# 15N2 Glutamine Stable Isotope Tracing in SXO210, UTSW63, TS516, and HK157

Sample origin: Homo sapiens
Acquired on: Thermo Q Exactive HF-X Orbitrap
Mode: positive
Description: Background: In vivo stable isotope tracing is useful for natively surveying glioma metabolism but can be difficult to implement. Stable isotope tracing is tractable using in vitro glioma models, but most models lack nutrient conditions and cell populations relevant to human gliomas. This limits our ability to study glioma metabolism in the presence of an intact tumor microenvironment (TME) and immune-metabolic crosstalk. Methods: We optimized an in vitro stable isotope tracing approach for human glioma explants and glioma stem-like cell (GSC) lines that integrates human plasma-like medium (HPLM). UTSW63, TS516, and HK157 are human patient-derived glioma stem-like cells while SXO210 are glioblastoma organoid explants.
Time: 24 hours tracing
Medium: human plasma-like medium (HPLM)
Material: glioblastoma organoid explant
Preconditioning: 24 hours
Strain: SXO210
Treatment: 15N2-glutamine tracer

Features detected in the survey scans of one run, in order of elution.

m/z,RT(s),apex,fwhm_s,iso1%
104.107,289,5.6e5,7,-
118.089,289,8.8e4,12,-
126.074,289,4.8e4,13,-
338.341,289,4.6e4,10,-
432.279,289,4.4e4,12,-
625.317,290,8.2e4,14,-
813.542,290,4.4e4,9,-
271.165,290,3.8e4,13,-
192.138,291,8.0e4,30,-
353.115,291,5.4e4,8,-
113.034,291,5.1e4,9,-
114.091,293,6.8e5,7,-
305.013,293,9.3e4,7,-
528.178,293,7.3e4,8,-
110.060,293,4.5e4,7,-
126.127,293,4.2e4,10,-
102.066,294,9.4e4,10,-
226.190,294,5.4e4,10,-
289.039,295,1.1e5,8,-
620.361,295,9.9e4,14,-
126.066,295,6.4e4,30,-
206.128,295,5.5e4,16,-
314.146,295,4.6e4,10,-
404.175,295,4.0e4,10,-
250.104,296,2.7e5,7,-
146.117,297,3.2e5,9,-
146.027,297,2.2e5,13,-
227.078,297,1.5e5,7,-
113.047,297,1.2e5,6,-
116.070,297,1.1e5,5,-
130.155,297,7.5e4,6,-
186.123,298,6.8e5,76,-
226.081,298,3.1e5,9,-
112.050,298,2.9e5,8,-
162.076,298,2.7e5,10,-
109.076,298,2.2e5,29,-
130.186,298,2.1e5,16,-
130.187,299,2.5e5,14,-
94.040,299,2.2e5,11,-
130.086,299,1.7e5,13,-
72.081,299,1.6e5,14,-
119.035,301,4.5e5,10,-
202.991,301,2.9e5,15,-
546.398,301,1.4e5,6,-
125.090,301,1.1e5,8,-
339.029,301,1.1e5,5,-
77.872,301,9.7e4,14,-
311.039,302,1.3e6,9,-
196.983,302,1.2e6,10,-
136.624,302,4.1e5,7,-
218.144,302,3.6e5,8,-
137.470,302,3.5e5,14,-
96.064,302,2.9e5,8,-
307.150,302,2.6e5,9,-
152.047,302,2.0e5,90,-
89.071,302,1.7e5,34,-
458.345,302,1.6e5,13,-
144.101,302,1.5e5,15,-
77.816,302,1.1e5,16,-
430.089,302,1.1e5,9,-
77.861,302,1.0e5,7,-
200.054,303,1.4e6,11,-
181.009,303,1.3e6,13,-
122.081,303,8.0e5,40,-
85.028,303,7.4e5,8,-
225.249,303,6.7e5,14,-
74.097,303,3.5e5,9,-
126.102,303,3.0e5,18,-
212.957,303,2.7e5,9,-
172.116,303,2.7e5,20,-
218.965,303,2.4e5,14,-
447.115,303,2.4e5,17,-
248.169,303,1.7e5,9,-
296.063,303,1.6e5,11,-
300.468,303,1.5e5,14,-
372.100,303,1.5e5,17,-
117.102,303,1.1e5,15,-
77.804,303,1.0e5,13,-
215.102,303,8.6e4,18,-
137.041,304,1.0e6,8,-
160.024,304,3.9e5,7,-
175.998,304,3.5e5,7,-
136.021,304,3.0e5,11,-
175.006,304,2.7e5,9,-
187.126,304,2.4e5,76,-
154.072,304,2.3e5,10,-
369.121,304,1.9e5,16,-
419.314,304,1.2e5,28,-
234.076,305,9.0e5,86,-
110.035,305,5.5e5,13,-
137.058,305,4.7e5,10,-
464.142,305,3.1e5,18,-
178.072,305,2.8e5,13,-
246.206,305,2.2e5,7,-
130.122,305,1.6e5,9,-
240.108,305,1.4e5,14,-
136.605,305,1.1e5,8,-
159.032,306,2.2e5,16,-
223.063,306,2.2e5,36,-
136.062,306,2.1e5,23,-
